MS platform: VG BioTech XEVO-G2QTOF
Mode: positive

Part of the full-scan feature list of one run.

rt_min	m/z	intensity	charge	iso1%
6.63	491.169	6.2e2	-	-
6.63	511.184	1.4e2	-	-
6.63	145.064	8.9e1	-	-
6.63	527.192	3.8e3	1	30
6.63	509.182	2.2e3	-	-
6.63	510.193	6.8e2	-	-
6.63	465.157	4.5e2	-	-
6.63	463.178	6.7e1	-	-
6.65	528.195	1.5e3	-	-
6.65	329.150	7.2e1	-	-
6.65	466.138	7.0e1	-	-
6.66	445.164	8.2e1	-	-
6.67	530.198	5.9e1	-	-
6.69	492.171	8.9e1	-	-
6.70	493.170	5.6e1	-	-
7.71	131.083	3.8e1	-	-
7.71	185.102	4.6e1	-	-
7.74	512.195	6.1e2	-	-
7.74	494.202	2.1e2	-	-
7.74	451.175	1.4e2	-	-
7.75	511.196	2.1e3	1	34
7.75	493.186	1.5e3	1	30
7.75	494.170	1.8e2	-	-
7.75	171.081	1.3e2	-	-
7.75	155.078	2.0e1	-	-
7.75	314.129	2.5e1	-	-
7.76	179.088	3.8e1	-	-
7.78	513.219	8.0e1	-	-
7.79	475.175	1.6e2	-	-
7.79	494.194	7.9e1	-	-
7.79	171.084	6.0e1	-	-
10.87	83.085	2.5e1	-	-
11.10	561.261	2.6e2	-	-
11.10	561.220	1.3e2	-	-
11.10	623.290	1.3e2	-	-
11.11	621.272	1.9e3	1	41
11.12	620.279	2.5e2	-	-
11.12	562.257	1.5e2	-	-
11.12	561.241	1.4e2	-	-
11.19	534.261	7.4e1	-	-
11.20	593.274	1.7e3	-	-
11.20	533.256	1.2e2	-	-
11.40	461.225	1.4e2	-	-
11.41	607.291	5.8e3	1	43
11.41	548.266	2.0e2	-	-
11.42	547.274	8.6e2	-	-
11.42	610.288	1.1e2	-	-
11.62	786.467	2.2e2	-	-
11.77	101.071	6.3e1	-	-
11.78	142.122	2.0e2	-	-
11.79	103.955	4.4e1	-	-
11.86	815.494	1.8e2	-	-
11.87	813.502	8.9e2	-	-
11.91	339.343	2.4e2	-	-
11.92	338.341	4.5e2	-	-
12.06	106.905	3.8e1	-	-
12.08	147.930	1.6e2	-	-
12.12	149.928	1.6e2	-	-
12.12	108.905	7.7e1	-	-
12.33	106.903	6.0e1	-	-
12.43	149.931	1.8e2	-	-
12.45	147.934	1.7e2	-	-
12.72	143.122	4.7e1	-	-
13.54	97.968	6.0e1	-	-
13.57	97.968	6.0e1	-	-
13.66	97.969	4.6e1	-	-
13.85	97.968	4.2e1	-	-
14.05	97.968	4.1e1	-	-
14.64	97.967	3.3e1	-	-
14.85	97.966	7.9e1	-	-
